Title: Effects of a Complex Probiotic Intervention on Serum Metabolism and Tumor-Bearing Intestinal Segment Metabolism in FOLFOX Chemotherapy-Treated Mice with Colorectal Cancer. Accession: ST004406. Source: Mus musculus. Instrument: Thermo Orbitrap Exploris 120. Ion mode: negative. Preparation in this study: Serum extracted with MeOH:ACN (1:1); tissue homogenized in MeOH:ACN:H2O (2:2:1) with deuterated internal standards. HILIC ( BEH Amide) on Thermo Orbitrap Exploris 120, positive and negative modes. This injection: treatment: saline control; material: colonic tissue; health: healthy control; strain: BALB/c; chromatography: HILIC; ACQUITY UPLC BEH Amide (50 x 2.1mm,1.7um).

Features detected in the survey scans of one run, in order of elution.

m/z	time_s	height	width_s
367.090	167	1.6e5	4
1061.613	168	1.7e6	3
999.607	168	9.4e5	3
374.035	168	6.3e5	4
338.010	168	5.8e5	3
947.588	168	4.2e5	4
885.081	168	3.7e5	5
1011.094	168	3.6e5	4
1010.096	168	3.5e5	5
886.080	168	3.5e5	5
97.122	168	2.8e5	3
83.231	168	2.8e5	4
326.995	168	2.5e5	5
1135.610	168	2.4e5	3
1144.094	168	2.4e5	3
948.090	168	1.9e5	4
628.056	168	1.8e5	5
111.013	168	1.4e5	3
1198.118	168	1.4e5	3
874.593	169	1.5e6	3
560.063	169	1.3e6	4
937.100	169	1.3e6	3
284.946	169	1.2e6	3
310.035	169	1.1e6	3
79.957	169	1.1e6	4
125.006	169	9.7e5	4
1124.621	169	9.3e5	3
1186.627	169	9.3e5	3
105.019	169	7.6e5	7
685.077	169	7.4e5	4
904.599	169	6.4e5	3
905.598	169	6.1e5	3
842.092	169	5.8e5	3
967.107	169	5.3e5	3
1093.120	169	5.1e5	3
1029.615	169	5.0e5	3
1092.122	169	4.2e5	3
377.047	169	4.1e5	4
125.004	169	4.0e5	4
1154.632	169	3.5e5	3
110.985	169	3.1e5	3
905.101	169	3.0e5	3
371.050	169	3.0e5	6
842.593	169	2.9e5	3
967.610	169	2.8e5	3
1030.118	169	2.7e5	3
779.584	169	2.4e5	3
1093.623	169	2.4e5	3
211.017	169	2.3e5	3
1137.106	169	2.1e5	3
1080.591	169	2.0e5	3
180.006	169	1.7e5	7
1155.136	169	1.6e5	3
503.040	169	1.6e5	5
687.075	169	1.5e5	4
935.106	169	5.9e5	4
810.092	169	5.7e5	5
1073.602	169	3.5e5	4
1060.120	169	2.8e5	3
227.128	169	2.5e5	4
1185.134	169	1.8e5	3
1103.111	169	1.7e5	3
425.105	169	1.6e5	3
957.080	169	1.5e5	5
134.894	169	1.4e5	10
822.575	169	1.4e5	4
823.575	169	1.3e5	3
1018.582	169	1.3e5	3
1021.084	170	5.5e5	5
181.028	170	4.5e5	4
1146.097	170	3.1e5	5
328.235	170	3.1e5	63
1037.058	170	3.1e5	5
329.038	170	2.4e5	6
205.064	170	1.7e5	3
166.028	170	1.6e5	3
1082.091	170	1.5e5	4
771.057	171	8.9e5	6
896.071	171	7.1e5	3
304.069	171	7.0e5	4
787.030	171	5.9e5	6
367.103	171	5.0e5	3
773.052	171	3.8e5	4
912.044	171	3.8e5	6
316.033	171	3.3e5	8
187.002	171	2.7e5	7
664.014	171	1.9e5	5
1039.055	171	1.5e5	5
206.030	171	1.4e5	14
521.033	171	1.5e6	4
242.051	171	1.5e6	4
396.004	171	1.4e6	5
364.090	171	1.1e6	6
411.981	171	1.1e6	5
537.004	171	1.0e6	4
646.045	171	1.0e6	5
662.016	171	7.0e5	5
809.010	171	3.1e5	3
793.036	171	2.8e5	3
934.024	171	2.2e5	3
427.125	171	2.2e5	3
918.050	171	1.7e5	3
215.032	171	1.5e5	3
305.247	172	9.6e5	102
331.011	172	8.9e5	5
346.988	172	8.3e5	5
558.980	172	5.9e5	4
683.997	172	3.4e5	4
320.061	172	3.3e5	3
543.012	172	2.7e5	5
323.076	172	2.7e5	5
198.074	172	2.6e5	3
668.024	172	2.3e5	4
227.960	172	1.9e5	3
574.954	172	1.9e5	4
830.988	172	1.7e5	3
302.051	172	1.5e5	3
811.005	172	1.5e5	3
327.232	173	1.2e6	67
266.018	173	1.0e6	7
217.082	173	6.5e5	3
417.999	173	5.8e5	5
209.948	173	5.6e5	3
258.082	173	4.6e5	3
433.973	173	4.4e5	5
333.986	173	4.4e5	5
368.116	173	3.9e5	5
428.990	173	3.6e5	5
274.060	173	3.2e5	3
543.002	173	3.1e5	3
413.014	173	2.9e5	4
493.983	173	2.9e5	4
478.007	173	2.7e5	4
353.005	173	1.9e5	4
580.969	173	1.9e5	4
475.122	173	1.7e5	4
705.975	173	1.7e5	4
163.999	173	1.5e5	6
368.980	173	1.4e5	3
281.995	173	1.2e6	7
206.010	173	7.2e5	7
350.108	173	2.9e5	4
349.963	173	2.7e5	5
221.983	173	2.5e5	13
329.247	173	2.4e5	101
496.957	173	1.6e5	4
510.992	173	1.3e5	4
363.997	174	3.7e5	6
348.021	174	3.5e5	6
284.970	174	2.9e5	6
288.119	174	2.6e5	3
314.027	174	2.5e5	9
268.993	174	2.4e5	6
351.114	174	2.0e5	4
267.145	174	1.8e5	3
355.980	174	1.6e5	5
424.007	174	1.3e5	5
182.031	175	8.6e5	9
327.062	175	7.5e5	3
343.036	175	6.1e5	3
325.088	175	5.4e5	9
322.077	175	5.2e5	3
224.958	175	4.4e5	7
491.153	175	4.2e5	3
338.055	175	4.2e5	3
341.082	175	3.3e5	9
329.027	175	3.2e5	5
387.070	175	2.9e5	3
306.096	175	2.3e5	5
403.048	175	1.8e5	3
163.039	175	1.5e5	3
452.064	175	1.5e5	3
132.030	175	1.5e5	6
490.032	175	1.5e5	3
383.121	175	1.3e5	3
302.072	175	1.6e6	7
262.069	175	8.3e5	3
167.020	175	5.1e5	8
278.043	175	4.1e5	4
265.043	175	3.6e5	3
425.039	175	2.1e5	3
281.017	175	2.0e5	3
218.021	175	2.0e5	3
420.057	175	1.4e5	3
445.999	175	1.4e5	5
116.928	175	1.4e5	8
366.972	175	1.4e5	5
219.977	176	5.6e5	5
283.027	176	4.9e5	6
299.003	176	4.3e5	12
359.013	176	3.4e5	5
203.999	176	3.3e5	5
99.006	176	2.2e5	7
414.074	176	1.9e5	4
381.006	176	1.8e5	5
111.019	177	1.3e6	3
247.093	177	6.8e5	3
238.049	177	3.8e5	3
243.061	177	2.6e5	3
142.020	177	2.4e5	14
174.992	177	2.3e5	8
372.028	177	2.0e5	3
202.071	177	1.6e5	3
222.951	177	1.5e5	5
315.080	177	1.4e5	5
223.081	177	1.3e5	4
256.067	177	1.7e6	3
135.029	177	1.1e6	7
236.004	177	1.1e6	8
75.008	177	8.3e5	12
272.044	177	7.0e5	3
224.067	177	5.9e5	4
316.087	177	4.3e5	3
253.030	177	3.6e5	8
226.996	177	3.5e5	7
352.055	177	3.4e5	3
244.129	177	3.2e5	3
253.092	177	2.9e5	3
338.069	177	2.3e5	3
236.051	177	2.1e5	6
245.077	177	2.1e5	6
125.900	177	1.8e5	11
173.092	177	1.8e5	3
344.037	178	6.7e5	7
72.993	178	4.4e5	17
143.991	178	3.4e5	5
312.011	178	3.2e5	3
196.060	178	3.1e5	4
173.008	178	3.0e5	12
354.045	178	2.8e5	3
215.128	178	2.7e5	3
128.071	178	2.7e5	3
360.105	178	1.8e5	3
142.998	178	1.6e5	10
317.027	178	1.5e5	3
370.021	178	1.5e5	3
330.021	178	1.5e5	3
240.035	178	1.3e5	7
283.067	179	1.8e6	3
162.939	179	1.0e6	3
337.043	179	7.5e5	2
278.928	179	3.7e5	3
123.902	179	3.4e5	23
452.021	179	1.9e5	3
299.016	179	1.7e5	4
116.035	179	1.3e6	3
350.868	179	1.0e6	3
448.845	179	5.5e5	3
154.036	179	5.0e5	10
119.034	179	2.5e5	3
314.979	179	2.4e5	9
172.957	179	2.2e5	2
154.947	179	1.5e5	3
87.008	180	1.0e6	3
155.020	180	8.4e5	3
208.072	180	4.3e5	3
307.122	180	3.4e5	3
134.047	180	3.3e5	7
148.040	180	2.4e5	5
189.066	180	2.2e5	7
159.965	181	1.0e6	18
214.048	181	8.8e5	4
99.008	181	7.5e5	7
407.985	181	5.2e5	3
505.962	181	3.9e5	3
211.012	181	3.1e5	5
412.955	181	2.9e5	7
359.998	181	2.6e5	5
510.932	181	2.5e5	6
246.020	181	2.4e5	4
262.092	181	2.1e5	4
310.008	181	1.8e5	4
262.022	181	1.7e5	6
691.783	181	1.4e5	10
434.946	181	8.8e5	4
336.969	181	7.1e5	4
187.000	181	6.1e5	5
396.978	181	4.7e5	6
494.955	181	3.7e5	6
238.993	181	3.0e5	5
454.897	181	2.7e5	5
904.225	181	2.5e5	3
807.243	181	2.5e5	5
840.754	181	2.4e5	5
630.899	181	2.3e5	3
132.946	181	2.0e5	5
436.943	181	2.0e5	3
956.194	181	1.9e5	4
884.258	181	1.9e5	3
228.063	181	1.9e5	5
857.220	181	1.8e5	6
355.917	181	1.8e5	3
714.792	181	1.8e5	3
240.951	181	1.8e5	3
592.932	181	1.7e5	17
144.973	181	1.7e5	5
496.953	181	1.5e5	7
842.826	182	1.5e6	3
980.738	182	1.5e6	3
604.863	182	1.4e6	5
454.917	182	1.3e6	4
736.791	182	1.3e6	3
552.894	182	1.2e6	3
737.787	182	1.2e6	4
550.875	182	1.2e6	6
834.768	182	1.0e6	3
844.827	182	9.6e5	3
735.796	182	8.7e5	3
903.725	182	8.3e5	3
452.899	182	8.3e5	5
1080.706	182	7.7e5	3
436.904	182	7.4e5	4
855.730	182	7.2e5	4
356.939	182	7.2e5	4
885.747	182	7.2e5	3
984.712	182	7.2e5	4
940.803	182	6.8e5	3
787.765	182	6.7e5	5
1002.696	182	6.5e5	3
953.707	182	6.5e5	4
738.779	182	6.4e5	5
1001.701	182	6.2e5	3
1078.715	182	6.2e5	3
338.927	182	5.5e5	4
854.736	182	5.5e5	4
805.748	182	5.2e5	5
806.742	182	5.2e5	5
690.805	182	5.1e5	3
1082.694	182	5.1e5	3
952.712	182	5.0e5	3
738.286	182	4.9e5	3
532.922	182	4.7e5	4
786.280	182	4.6e5	3
833.773	182	4.6e5	3
1050.690	182	4.4e5	3
71.875	182	4.3e5	3
933.742	182	4.2e5	3
737.293	182	4.1e5	3
932.747	182	4.1e5	3
756.759	182	3.9e5	5
379.224	182	3.9e5	4
835.269	182	3.9e5	3
534.881	182	3.9e5	3
1178.684	182	3.8e5	3
1100.673	182	3.7e5	3
951.719	182	3.5e5	3
401.208	182	3.5e5	5
1003.196	182	3.4e5	3
453.895	182	3.3e5	4
1022.663	182	3.2e5	5
934.733	182	3.2e5	3
836.263	182	3.2e5	3
688.305	182	3.1e5	4
353.208	182	3.0e5	5
902.729	182	3.0e5	3
687.309	182	2.9e5	3
905.218	182	2.8e5	4
97.978	182	2.7e5	5
1119.649	182	2.7e5	3
510.882	182	2.7e5	4
1103.649	182	2.7e5	3
788.267	182	2.6e5	4
953.213	182	2.6e5	3
736.297	182	2.6e5	3
954.208	182	2.6e5	3
955.200	182	2.5e5	4
1052.184	182	2.4e5	3
1002.199	182	2.3e5	3
785.285	182	2.3e5	3
715.791	182	2.3e5	3
665.803	182	2.3e5	3
76.312	182	2.2e5	5
438.902	182	2.2e5	3
377.208	182	2.2e5	5
1118.650	182	2.1e5	3
638.812	182	2.1e5	5
171.006	182	2.1e5	5
886.245	182	2.1e5	3
554.872	182	1.9e5	4
652.849	182	1.8e5	5
1103.162	182	1.6e5	3
1021.675	182	1.6e5	3
935.725	182	1.6e5	3
922.698	182	1.5e5	7
381.239	182	1.5e5	5
608.860	182	1.4e5	3
730.840	182	1.4e5	5
72.095	182	1.3e5	3
886.742	183	7.1e5	3
788.762	183	6.7e5	5
1120.641	183	5.2e5	3
853.742	183	4.2e5	3
1071.652	183	3.3e5	3
804.751	183	2.8e5	4
689.299	183	2.8e5	5
1084.679	183	2.5e5	3
170.969	183	2.4e5	5
755.764	183	2.4e5	5
856.232	183	2.3e5	3
666.802	183	2.1e5	3
